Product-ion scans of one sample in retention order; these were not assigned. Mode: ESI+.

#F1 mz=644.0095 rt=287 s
# Ion m/z	Height
99.9866	4
150.1013	4
164.9286	10
199.1510	4
211.1409	4
216.0713	6
232.0068	4
233.0887	4
241.0544	5
248.9068	4
285.1417	6
311.1425	4
357.1124	4
358.9225	4
368.3294	4
380.6580	4
396.3031	4
401.9807	5
414.0511	4
435.2664	4
439.1020	5
471.2855	4
475.6970	4
499.2703	4
505.3657	4
551.0057	5
562.0145	4
577.2372	4
579.2375	4
582.9726	4
602.2209	5
612.9741	8
619.9865	5
640.9987	4
641.0316	6
644.0107	100

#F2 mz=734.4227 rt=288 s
# Ion m/z	Height
121.0899	7
146.0370	6
146.0591	14
146.9713	8
172.9514	6
178.9358	7
231.1280	6
245.1179	6
268.1862	8
313.1106	8
320.9813	6
365.4002	10
385.3808	7
386.7581	7
407.0522	6
417.2426	8
421.1885	7
449.1824	6
481.7210	7
518.3108	7
522.0302	7
562.0045	7
562.3004	7
602.7958	7
629.0071	6
632.0016	6
635.4463	8
659.0505	7
672.0518	8
672.9614	8
679.0122	6
687.2728	8
709.0029	7
732.3329	8
732.4018	30
734.4225	100

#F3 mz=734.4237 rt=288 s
# Ion m/z	Height
121.1051	4
145.0248	3
146.0472	3
207.0784	4
212.0556	4
243.1204	4
245.1323	4
270.1178	6
276.1265	6
304.1319	4
321.1507	3
323.9301	4
364.0087	4
367.3463	5
393.0435	3
438.2152	4
449.1828	9
466.2138	7
467.2087	4
501.1298	4
568.1396	4
574.1749	4
588.9954	3
635.3034	3
666.9354	3
693.9728	4
696.0215	4
712.8781	4
713.9562	3
715.2927	4
723.3140	4
725.7551	3
727.2795	3
732.3502	4
732.4136	18
734.4285	100

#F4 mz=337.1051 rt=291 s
# Ion m/z	Height
149.0099	4
177.9469	4
190.9842	3
194.0617	6
208.0827	5
222.9797	4
227.1337	4
247.1541	3
249.1930	3
251.9071	3
266.0743	3
268.8892	3
272.0691	3
282.1073	2
286.1852	3
297.0476	4
299.1288	3
307.1527	5
318.2502	3
331.2150	4
331.9221	5
335.2224	3
337.1048	100

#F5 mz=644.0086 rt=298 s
# Ion m/z	Height
140.1122	5
187.0766	7
210.0542	11
225.9106	6
252.1540	5
263.0761	7
273.9449	10
287.0060	6
288.9898	5
302.9003	6
309.0389	6
329.0410	7
345.1228	6
353.0248	9
368.8521	6
401.0279	7
412.2240	6
417.4850	8
444.8699	8
446.0848	10
459.0216	8
471.1451	6
472.2843	7
531.1156	6
532.2443	6
552.9455	8
572.3954	9
602.0151	8
621.0145	6
621.8787	6
624.1909	7
627.8023	6
640.9991	9
642.0663	6
642.4887	6
644.0095	100

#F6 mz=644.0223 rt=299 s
# Ion m/z	Height
111.0746	78
174.0686	70
177.0518	57
181.0884	57
225.0377	70
246.9316	54
264.9839	92
268.0071	70
280.1786	84
305.0222	65
328.1912	100
332.9877	59
339.2213	81
344.9154	65
373.0095	65
395.1041	68
400.4345	65
402.7129	57
416.9597	97
435.1373	68
462.8243	68
479.5305	65
483.0419	59
484.0280	95
508.9413	87
509.1058	59
511.8428	59
526.6196	84
542.9932	78
547.5695	68
554.8713	57
573.8569	65
622.0245	68
632.5324	87
640.9905	57
641.0336	68

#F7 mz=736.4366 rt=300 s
# Ion m/z	Height
146.0603	19
159.1048	7
175.1265	11
182.0808	9
199.0219	11
224.1970	8
231.1359	8
259.0878	7
305.9336	9
309.1216	7
404.1761	9
420.2428	8
439.2211	11
447.2473	7
449.1783	12
466.1490	7
466.2200	11
468.2127	7
480.5385	8
566.2855	13
571.3672	9
615.7891	10
624.6030	7
626.3160	8
626.7033	7
668.3971	8
671.0573	8
671.4090	8
673.9847	8
733.3981	12
734.2952	8
734.3593	22
734.4266	100
734.4869	10
734.5637	8
736.4305	59

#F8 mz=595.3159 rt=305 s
# Ion m/z	Height
117.0890	7
120.0790	16
130.0662	10
136.0742	14
146.0608	80
147.0633	12
155.1427	11
160.0933	8
162.0525	11
182.0792	14
193.0919	8
203.0818	45
212.1658	18
216.0450	9
217.9834	7
223.0760	10
235.1624	9
236.1051	18
265.0834	20
282.1160	12
283.1129	9
293.1263	8
327.1331	13
332.2421	10
357.2191	14
358.2255	11
372.2652	9
372.9452	8
384.1583	54
385.1633	8
414.2406	13
527.0843	8
577.2959	11
591.4454	11
593.2924	8
595.3166	100

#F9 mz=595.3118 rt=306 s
# Ion m/z	Height
118.0642	14
119.0728	6
120.0810	5
121.0837	6
146.0605	57
147.0626	11
155.1429	13
162.0543	13
163.0488	6
182.0852	8
184.1716	9
203.0807	71
204.0835	17
208.0621	26
212.1643	25
219.0769	13
223.0743	7
236.1074	23
265.0902	16
266.0880	13
282.1113	17
293.1286	14
299.1367	6
327.1314	15
331.2380	23
339.0721	6
339.1324	9
340.1336	8
357.2130	16
367.1458	7
384.1585	71
385.1583	17
414.2397	13
455.0370	6
522.4053	6
595.3124	100

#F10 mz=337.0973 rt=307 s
# Ion m/z	Height
115.0521	20
134.9922	18
157.0636	26
161.9665	22
167.0854	30
175.0382	14
179.0862	80
195.0868	27
215.0830	22
224.1071	18
225.0872	22
260.1540	14
265.1174	19
269.8840	21
271.1128	24
276.9533	19
277.1794	15
285.0782	16
294.0270	19
295.2228	19
296.9496	30
298.9570	26
302.9203	26
303.1430	16
306.9236	19
312.1437	24
313.1536	21
314.9261	18
317.1302	60
317.2936	20
324.1557	18
326.1404	100
326.3426	22
328.1376	22
335.1268	19
335.1549	26

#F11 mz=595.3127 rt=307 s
# Ion m/z	Height
118.0645	10
120.0802	7
136.0751	8
141.9938	5
146.0603	73
155.1448	6
162.0589	13
171.0817	4
177.1040	6
182.0817	11
203.0815	34
208.0588	13
209.0880	5
212.1638	19
212.2043	5
236.1058	15
236.9612	4
239.1044	8
265.0877	4
282.1145	13
283.1179	8
321.1336	4
327.1363	6
331.2378	19
339.1383	11
355.2039	5
356.1511	10
357.1666	4
357.2218	11
367.3377	5
369.1573	4
384.1543	45
385.1547	6
414.2352	10
441.1645	4
595.3140	100

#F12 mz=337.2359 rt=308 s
# Ion m/z	Height
80.9489	6
118.0027	6
140.9178	5
140.9879	6
145.0480	6
149.0270	8
176.0362	5
176.9337	4
178.0762	5
185.0924	7
197.0566	4
208.9629	5
237.1054	4
248.0741	7
249.0955	6
255.0142	5
265.0981	5
270.1181	6
283.1359	6
285.1529	8
291.1622	7
317.1478	6
318.1351	6
331.2169	6
335.2197	5
337.2336	100

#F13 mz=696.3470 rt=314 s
# Ion m/z	Height
119.0725	8
120.0809	14
136.9149	9
146.0574	42
147.0625	8
192.8913	8
194.1555	12
222.1486	11
236.1089	16
236.1322	12
265.0847	11
266.1379	8
283.1023	8
293.1312	48
294.1311	26
309.1434	7
340.1277	8
341.2226	14
355.1284	12
414.9715	8
416.9554	8
435.1787	8
474.1981	100
475.2090	24
476.2184	12
514.2780	15
554.8752	8
559.9637	8
569.2581	8
631.0009	8
634.9468	9
645.5069	12
648.2948	8
655.0535	8
663.0026	8
680.3618	9

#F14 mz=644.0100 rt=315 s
# Ion m/z	Height
104.1045	4
142.9401	3
147.1223	4
205.1931	5
226.9751	4
263.0475	4
284.0921	5
304.1691	4
333.1603	4
339.2223	3
373.9706	5
395.9272	7
401.1237	4
402.0372	4
413.3052	3
436.3696	5
444.1209	6
455.3771	4
479.9486	5
490.9846	4
491.1544	4
504.2627	5
511.1966	5
523.0198	3
523.3953	4
548.1127	4
580.9874	4
595.1336	5
602.0131	5
603.5372	3
607.5504	5
637.9865	6
641.0118	11
641.1612	3
641.1873	5
644.0085	100

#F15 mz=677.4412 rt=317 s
# Ion m/z	Height
128.9979	7
146.0582	12
173.9319	6
177.1125	6
177.1633	6
219.1050	8
224.1067	7
236.1127	6
244.1758	6
247.1081	20
282.1187	7
284.1238	6
314.7982	7
318.2102	7
339.1520	8
342.9460	8
365.1359	7
374.8470	6
395.1454	6
419.0341	7
428.1860	36
429.1923	15
440.1265	6
467.2993	8
499.2952	8
570.1678	12
574.1227	7
595.9392	7
602.7678	7
636.0342	6
652.7566	7
653.0294	8
669.4197	6
674.4063	9
674.4950	6
677.4464	100

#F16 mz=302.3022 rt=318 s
# Ion m/z	Height
88.0274	74
143.0734	79
145.1028	71
177.0115	74
191.0703	55
208.0581	71
239.1057	55
255.9218	47
263.9036	42
274.8866	58
274.9175	45
275.9113	100
284.2902	45
285.2992	55
300.2822	87

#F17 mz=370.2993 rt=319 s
# Ion m/z	Height
85.0283	100
95.0866	37
106.8476	34
113.0946	41
148.0846	37
219.9167	32
228.9103	38
240.8400	39
248.9684	30
268.2650	84
297.1769	33
297.9909	34
313.9672	47
318.6797	41
326.0368	33
328.1487	57
328.9987	42
333.2656	46
337.2240	37
338.0130	38
338.9898	49
348.9982	32
350.0118	59
353.2735	38
355.2218	32
355.3062	41

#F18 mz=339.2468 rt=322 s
# Ion m/z	Height
102.0551	6
133.0631	6
135.0049	7
136.9023	6
173.0618	6
193.0111	5
237.1094	4
250.0302	7
257.9951	6
268.8793	5
280.1565	5
300.9383	6
309.1177	5
311.1715	7
312.0085	6
316.0571	6
316.8861	8
319.1731	5
320.1444	5
328.0393	5
337.1063	100
337.1624	4
337.2243	8
339.2459	11

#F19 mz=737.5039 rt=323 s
# Ion m/z	Height
113.1077	2
155.0114	2
184.0744	3
213.0562	2
227.9536	2
230.9256	2
249.9162	3
269.1356	2
276.1054	2
298.9866	2
308.8270	2
315.0335	3
322.6801	2
353.3282	2
482.1795	2
533.4141	3
538.1248	3
562.0629	2
565.7001	2
590.8524	2
624.9895	2
644.0121	3
658.6406	2
675.2150	2
679.4360	2
686.1316	3
689.3618	4
710.9544	2
725.5743	2
732.0476	2
734.4166	4
734.4628	2
735.4281	4
735.4993	2
735.9929	2
737.5008	100

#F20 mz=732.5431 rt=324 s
# Ion m/z	Height
117.0884	32
136.0049	29
184.0728	28
211.0040	28
220.9166	20
233.1806	35
263.9528	22
265.1411	20
303.1304	24
319.0473	28
322.9008	22
336.1663	23
400.6650	21
453.0858	22
456.8129	23
461.0024	22
472.9556	24
511.0175	30
511.4934	22
521.9835	30
558.4505	48
571.6885	32
605.0447	21
643.2475	35
655.1658	28
656.1946	21
661.5155	33
686.5054	20
691.8661	22
697.4741	28
713.4487	30
715.5264	21
727.1932	29
728.1033	31
728.1480	25
732.5416	100

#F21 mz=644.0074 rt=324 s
# Ion m/z	Height
81.0725	9
137.0513	7
156.0115	5
165.0883	8
196.9594	6
197.0801	7
220.9387	9
236.9674	6
290.1802	7
301.0994	8
305.0902	6
319.7219	7
351.9497	5
367.1172	5
370.2710	6
376.9636	6
385.6535	7
454.0272	6
479.1440	5
481.3694	7
490.0234	9
537.9725	9
538.9241	7
539.9138	5
553.4197	6
558.8040	6
560.8944	5
562.0103	6
565.2521	6
594.8536	5
595.0035	5
616.8217	5
626.0212	6
634.1192	10
641.4969	7
644.0105	100

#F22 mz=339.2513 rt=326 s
# Ion m/z	Height
77.0055	7
88.0732	6
191.9400	5
209.1187	6
213.8741	5
259.1750	9
281.9716	5
293.0812	4
295.0132	8
309.6710	5
318.0781	4
318.1733	4
333.8474	4
337.0312	4
337.1030	100
339.2474	83

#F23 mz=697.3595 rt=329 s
# Ion m/z	Height
84.9360	9
120.0810	25
121.0839	10
146.0596	69
222.1334	10
224.1682	15
236.1080	8
265.1307	7
282.1071	16
293.1287	35
303.8839	7
309.1490	8
323.1011	7
329.1514	19
330.1544	8
343.2439	8
356.1426	9
418.1791	7
432.1491	8
474.2037	48
475.2039	33
476.2000	22
482.5683	7
488.3015	8
499.3763	6
516.2909	7
517.2788	11
570.2635	7
587.2142	9
598.0612	8
629.8181	7
632.8326	8
641.0067	7
655.1823	7
655.3425	7
697.3598	100

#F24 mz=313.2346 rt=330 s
# Ion m/z	Height
102.0882	4
105.0332	5
109.0996	5
114.1017	6
115.0429	7
140.0027	8
149.0563	41
150.0643	5
153.0705	5
168.9759	5
187.1188	6
246.1750	6
263.0984	4
269.1969	4
271.1634	4
280.2210	5
284.9225	4
291.0066	6
293.2092	5
307.9482	5
310.8314	4
311.2038	6
313.2361	100

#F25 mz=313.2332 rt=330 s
# Ion m/z	Height
105.0340	4
125.0907	4
137.0920	4
147.0799	4
149.0582	19
152.9752	4
172.0859	5
187.1122	13
214.0770	5
227.1446	5
229.1145	4
243.1042	4
251.1899	3
253.1070	6
257.0810	4
259.1411	6
286.9283	4
291.0045	5
291.0424	4
295.2291	5
301.0346	6
311.1676	4
313.2359	100

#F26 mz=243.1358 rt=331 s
# Ion m/z	Height
125.1269	8
156.0082	10
157.0137	7
181.1646	9
186.9784	7
196.9811	8
197.1162	7
200.9413	6
201.0764	6
202.0373	11
210.1455	9
226.1738	6
231.9535	7
243.1365	100

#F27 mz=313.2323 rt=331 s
# Ion m/z	Height
81.0735	10
85.0628	6
149.0604	38
179.0149	6
200.0247	9
222.9472	8
223.0981	6
233.0712	7
255.0527	6
271.0184	6
289.0667	9
294.0224	9
295.2347	7
311.1067	8
313.2318	100

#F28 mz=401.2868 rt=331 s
# Ion m/z	Height
97.0970	4
116.9723	3
133.0589	8
133.9700	3
151.9811	5
177.0148	10
197.1137	5
198.9535	4
215.0221	4
239.0497	3
243.9381	7
247.9351	4
250.9311	3
267.0534	4
267.9367	3
287.0790	4
292.0616	4
301.0812	3
312.0118	4
316.9784	4
317.2138	4
336.0866	3
343.0934	4
343.2235	5
353.2472	5
357.9503	4
366.9958	3
368.0403	6
377.0033	4
378.0014	3
379.1346	7
379.3826	4
388.0075	3
397.2603	3
399.3054	10
401.2901	100

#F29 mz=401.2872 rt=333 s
# Ion m/z	Height
84.0800	6
100.0389	6
126.0257	7
133.0653	12
133.9705	4
145.0053	6
159.9823	4
162.1044	5
177.0183	4
197.0134	4
206.9905	5
219.2098	5
227.9207	4
237.0206	6
239.2382	5
253.1332	4
270.0556	7
297.1274	5
316.9318	4
319.2785	4
336.9401	5
340.9814	6
346.9962	5
352.2000	6
355.3072	4
363.0104	4
367.0008	8
367.8013	5
368.0022	6
382.0270	7
392.0302	5
394.1873	6
398.0403	5
399.1877	5
399.3056	7
401.2834	100

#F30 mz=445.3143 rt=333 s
# Ion m/z	Height
128.9486	8
148.0610	9
156.0904	7
157.0232	9
229.9824	7
235.2459	6
240.9611	5
246.9219	8
287.1313	7
298.9361	6
303.9667	9
314.9378	5
329.0920	8
345.9715	7
382.8560	10
383.1330	5
384.1163	9
386.4054	8
389.1706	8
399.9956	11
400.2535	7
402.9549	6
409.1461	12
412.9666	6
418.1851	7
419.1939	8
442.5318	11
443.2355	12
443.2862	8
443.3482	6
445.3130	100

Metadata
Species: Homo sapiens
Mass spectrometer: impact
Preparation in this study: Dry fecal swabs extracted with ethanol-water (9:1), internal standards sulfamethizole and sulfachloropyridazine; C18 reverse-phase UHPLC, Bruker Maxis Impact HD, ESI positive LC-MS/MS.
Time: day 24
Clinical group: healthy
Extract: ethanol-water (9:1)
Method: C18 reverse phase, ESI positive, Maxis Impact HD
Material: feces
Study: Malawi Legume Study
Repository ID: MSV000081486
